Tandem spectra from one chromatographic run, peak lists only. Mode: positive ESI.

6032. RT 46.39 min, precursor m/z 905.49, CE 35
#MZ	I
505.30	1000
553.19	902
593.26	562
537.23	552
641.31	548
845.36	522
565.20	436
609.23	330
581.28	311
554.24	298
506.28	205
846.42	196
873.40	178
887.37	161
885.10	160
642.30	150
594.34	142
533.39	134
469.18	133
521.22	128
423.38	122
743.42	112
885.82	98
610.33	98
538.32	96
583.31	90
871.42	83
874.41	81
807.63	78
821.24	71
582.26	68
843.54	66
566.39	59
867.50	55
595.38	50
613.45	45

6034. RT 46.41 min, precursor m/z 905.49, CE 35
#MZ	I
553.23	1000
505.25	802
593.26	695
537.20	591
641.28	457
845.44	360
565.20	337
609.28	331
581.30	270
554.28	227
506.37	222
846.40	211
521.28	195
594.33	193
538.25	187
642.40	178
885.95	152
423.28	131
873.41	120
610.30	116
847.37	114
469.23	112
533.31	105
874.57	79
887.57	78
566.24	74
582.26	74
843.43	73
821.38	72
743.48	68
613.35	65
886.79	65
583.34	62
744.42	61
639.41	60
507.26	58

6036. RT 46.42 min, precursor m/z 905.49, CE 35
#MZ	I
553.24	1000
505.21	999
593.31	833
537.28	797
641.31	524
609.26	505
845.49	470
565.21	400
581.33	334
554.25	332
506.20	292
846.48	273
538.22	266
521.29	264
594.38	236
886.40	194
885.33	192
642.30	168
423.31	168
843.41	147
469.24	137
873.48	132
566.16	130
583.40	122
533.17	117
887.48	113
610.24	109
847.39	103
613.44	103
807.39	86
549.29	83
522.33	82
744.49	80
743.32	79
421.34	74
582.35	72

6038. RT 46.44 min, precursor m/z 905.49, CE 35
#MZ	I
553.26	1000
505.22	775
537.26	754
593.33	486
609.25	436
641.32	421
565.29	404
845.48	314
521.19	252
554.24	239
581.25	237
846.52	218
506.20	209
642.32	204
887.43	181
538.29	158
594.27	154
583.30	141
566.29	118
873.62	114
847.50	113
469.11	105
610.26	97
582.52	95
821.40	95
743.39	81
533.30	81
522.23	80
507.29	79
423.24	76
744.58	73
555.26	67
807.36	67
613.25	66
549.44	65
886.41	63

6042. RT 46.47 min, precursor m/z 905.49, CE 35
#MZ	I
505.29	1000
553.26	887
537.23	628
641.29	512
845.48	485
581.36	457
593.31	444
521.19	441
565.29	423
609.30	381
554.34	214
846.54	184
642.34	180
506.26	175
533.33	138
538.34	137
613.23	131
423.28	124
885.02	116
887.00	114
566.43	111
886.04	102
743.38	101
594.30	97
522.26	97
610.37	95
582.30	85
873.48	77
844.70	73
583.40	72
887.74	72
843.50	69
469.09	66
821.48	57
639.23	53
744.41	53

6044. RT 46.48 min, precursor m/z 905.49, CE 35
#MZ	I
505.24	1000
553.19	693
641.41	640
521.27	607
565.26	550
581.28	497
537.26	462
845.45	441
593.30	345
609.16	302
506.32	279
846.49	206
885.16	191
887.34	187
533.24	174
613.31	170
538.25	162
886.12	153
423.28	138
642.34	137
522.37	131
847.68	122
554.15	116
594.26	101
743.41	94
582.29	92
843.41	90
610.25	78
566.39	78
872.95	72
469.11	71
639.25	69
583.37	67
549.32	63
507.40	61
888.17	60

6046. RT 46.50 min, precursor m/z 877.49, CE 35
#MZ	I
565.28	1000
553.27	729
551.26	345
537.27	290
566.33	274
583.29	274
523.29	193
505.29	189
554.31	155
581.31	146
552.54	139
533.24	121
613.37	100
858.41	96
859.50	92
815.44	91
845.54	85
469.12	84
584.42	83
538.40	72
567.39	71
793.29	63
506.42	62
582.25	61
535.31	58
846.50	45
534.20	44
794.42	43
593.39	43
585.45	43
715.52	43
536.44	42
555.18	40
829.33	40

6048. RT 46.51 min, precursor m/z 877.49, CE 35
#MZ	I
565.24	1000
553.31	846
537.27	426
551.32	309
581.29	264
566.27	260
554.26	233
583.31	232
505.20	221
523.22	187
858.20	185
552.45	147
613.26	125
793.45	110
859.32	105
584.33	102
533.19	99
538.33	98
535.19	96
582.39	96
845.36	95
815.45	91
469.27	77
534.25	62
593.23	57
506.28	49
567.33	48
846.51	44
715.57	43
524.35	43
585.31	42
521.32	41
829.59	41

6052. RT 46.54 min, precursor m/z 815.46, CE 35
#MZ	I
523.20	1000
533.21	601
524.31	191
534.17	141
505.19	92
717.35	84
425.14	64
703.35	44
411.19	43

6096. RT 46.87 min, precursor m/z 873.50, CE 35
#MZ	I
533.22	1000
581.24	520
534.23	259
582.40	156
551.24	96
565.28	95
789.36	91
497.34	61
505.18	55
790.56	45
815.42	44

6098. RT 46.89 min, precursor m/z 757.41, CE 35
#MZ	I
465.21	1000
533.29	870
534.26	213
466.33	212

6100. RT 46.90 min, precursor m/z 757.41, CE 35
#MZ	I
465.16	1000
533.23	769
466.16	211
534.26	165

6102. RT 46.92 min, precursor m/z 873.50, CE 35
#MZ	I
581.34	1000
533.28	942
534.30	250
582.42	199
497.25	144
789.45	114
523.42	69
815.38	50
551.25	43

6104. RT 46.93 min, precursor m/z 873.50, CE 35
#MZ	I
581.28	1000
533.28	748
582.38	252
534.29	177
497.17	115
789.43	79
523.33	72
498.11	50
565.30	42

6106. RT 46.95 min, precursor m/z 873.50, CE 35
#MZ	I
581.32	1000
533.26	559
582.32	260
534.29	144
497.17	110
789.30	79
523.34	42

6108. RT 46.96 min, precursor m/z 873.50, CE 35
#MZ	I
581.25	1000
533.29	593
582.27	267
534.28	141
497.28	123
789.43	84
523.27	55

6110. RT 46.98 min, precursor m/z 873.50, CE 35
#MZ	I
581.30	1000
533.22	580
582.32	283
497.16	141
534.25	136
789.42	89

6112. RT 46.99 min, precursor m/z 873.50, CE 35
#MZ	I
581.31	1000
533.25	473
582.31	254
497.25	107
534.39	101
789.36	69

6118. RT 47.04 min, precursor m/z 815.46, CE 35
#MZ	I
523.22	1000
533.27	527
524.23	189
534.38	123
745.36	62

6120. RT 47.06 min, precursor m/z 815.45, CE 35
#MZ	I
523.27	1000
533.21	547
524.26	210
534.36	122
745.28	52

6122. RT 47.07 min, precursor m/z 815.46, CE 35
#MZ	I
523.24	1000
533.24	579
524.33	203
534.36	148

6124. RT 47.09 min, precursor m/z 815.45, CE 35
#MZ	I
523.20	1000
533.27	585
524.27	280
534.26	158

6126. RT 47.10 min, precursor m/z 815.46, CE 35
#MZ	I
523.24	1000
533.28	573
524.34	208
534.27	159
745.38	47

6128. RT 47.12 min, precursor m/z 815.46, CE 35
#MZ	I
523.22	1000
533.27	568
524.20	205
534.26	112
745.43	56

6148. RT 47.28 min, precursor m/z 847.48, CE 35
#MZ	I
537.29	1000
551.28	488
829.62	281
538.34	237
505.26	134
523.25	104
552.23	93
581.27	61
553.32	60
565.26	46

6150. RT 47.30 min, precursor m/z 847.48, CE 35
#MZ	I
537.25	1000
551.26	469
829.63	263
538.26	241
505.24	137
552.29	109
523.30	90
553.30	68
565.28	51
533.21	50
581.26	47

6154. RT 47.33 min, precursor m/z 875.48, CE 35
#MZ	I
523.25	1000
565.27	500
593.30	394
815.40	250
524.38	238
551.36	232
505.29	229
533.24	162
553.39	161
816.47	147
566.38	121
594.38	112
581.28	95
552.30	71
857.97	64
534.25	64
585.32	60
613.40	53
713.47	53
777.34	52
793.42	49
537.35	43

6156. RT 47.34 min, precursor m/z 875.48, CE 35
#MZ	I
523.22	1000
565.25	785
551.27	408
505.21	387
593.32	382
815.44	310
524.28	255
533.24	250
553.26	184
816.47	149
566.37	147
594.39	126
581.39	120
552.28	111
535.35	98
613.44	87
506.32	82
585.31	80
537.43	79
777.40	71
793.45	53
534.24	47

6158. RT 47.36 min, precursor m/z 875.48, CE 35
#MZ	I
523.20	1000
565.22	771
551.24	509
593.26	446
505.28	442
815.45	368
566.27	245
553.28	189
524.27	176
533.36	174
594.28	156
552.22	142
585.28	136
816.51	134
581.27	132
613.41	124
535.24	118
793.44	68
506.33	65
858.37	62
534.53	61
537.21	55
713.57	52

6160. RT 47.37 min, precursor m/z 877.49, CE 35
#MZ	I
565.29	1000
505.22	594
523.27	550
551.30	465
553.36	458
566.25	321
815.48	295
593.36	265
533.27	257
613.32	256
585.27	201
524.28	167
506.33	154
858.59	153
552.25	139
535.31	128
581.31	120
845.46	115
537.39	105
859.41	96
554.31	87
846.42	74
594.36	73
567.29	68
816.49	67
534.33	61
715.49	55
583.20	54
777.42	51
817.47	50
794.50	48
586.38	48
778.33	46
536.39	44
469.31	43
840.40	43

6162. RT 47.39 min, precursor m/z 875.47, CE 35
#MZ	I
565.25	1000
551.35	717
523.24	556
505.22	418
815.45	365
593.24	327
566.22	208
533.22	192
581.34	171
535.32	138
585.26	128
613.10	127
816.51	123
552.28	114
553.23	112
524.37	111
506.28	110
594.26	82
777.58	70
537.41	62
536.29	59
583.36	53
582.49	45
713.42	44

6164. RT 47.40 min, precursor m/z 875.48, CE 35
#MZ	I
565.24	1000
551.25	766
523.26	493
505.25	419
593.23	300
815.40	289
535.28	231
533.33	228
566.22	208
581.24	167
552.29	146
524.26	127
816.45	104
613.30	103
777.28	91
553.23	88
537.22	83
585.25	83
506.34	76
594.28	76
453.36	62
536.27	56
763.36	52
583.28	51
713.46	44
534.35	43

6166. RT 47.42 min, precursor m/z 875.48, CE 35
#MZ	I
565.24	1000
551.29	685
505.25	524
523.25	396
535.24	264
533.21	261
566.24	239
815.43	226
593.39	223
585.29	166
613.37	164
553.38	142
552.24	138
581.30	118
583.32	118
524.34	116
816.53	115
536.38	96
534.35	71
713.48	67
579.37	65
537.35	64
777.44	64
506.33	61
858.24	56
582.40	55
813.53	52
594.40	46
714.72	43

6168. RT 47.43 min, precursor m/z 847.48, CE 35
#MZ	I
537.30	1000
505.25	846
829.35	804
553.27	717
830.05	622
551.28	526
533.28	455
523.28	418
565.28	353
581.28	335
538.37	248
534.31	235
506.26	197
554.25	194
552.28	179
535.30	177
703.36	161
524.30	123
555.25	115
582.26	95
536.67	93
566.29	86
507.30	81
749.45	70
411.20	69
704.30	55
521.35	52
777.46	48
813.19	44
453.16	40
685.53	40

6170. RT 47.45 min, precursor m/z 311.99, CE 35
#MZ	I
284.04	1000
246.05	800
270.03	702
283.08	486
247.04	467
248.04	369
204.03	318
282.01	289
268.04	193
268.96	168
285.02	161
245.08	148
206.05	124
244.12	114
248.97	114
209.16	104
211.11	97
271.06	94
177.16	93
205.01	83
210.23	77
178.98	48
242.03	42
208.08	42
202.08	40

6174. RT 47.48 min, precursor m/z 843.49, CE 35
#MZ	I
533.23	1000
551.27	451
534.34	238
552.21	114
505.25	43

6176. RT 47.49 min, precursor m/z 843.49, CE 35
#MZ	I
533.27	1000
551.21	420
534.37	234
552.28	92

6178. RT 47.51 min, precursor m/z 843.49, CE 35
#MZ	I
533.24	1000
551.24	460
534.31	252
552.28	89

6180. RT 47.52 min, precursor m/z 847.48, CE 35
#MZ	I
523.23	1000
565.25	591
537.28	408
829.39	270
830.11	245
551.17	224
533.31	187
505.24	179
553.29	179
534.30	176
535.30	169
524.33	154
566.27	142
552.37	129
538.38	123
581.26	80
453.27	67
536.57	62
506.33	54
749.32	45
777.41	44
554.26	40

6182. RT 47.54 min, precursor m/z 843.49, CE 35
#MZ	I
533.29	1000
551.23	439
534.27	274
552.23	124

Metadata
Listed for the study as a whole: Arabidopsis thaliana, blank sample
Instrument: LTQ-FT (Thermo Fisher Scientific)
Sample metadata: tissue: leaf; organism: Arabidopsis thaliana; ecotype: Col-0; genotype: wild-type
Data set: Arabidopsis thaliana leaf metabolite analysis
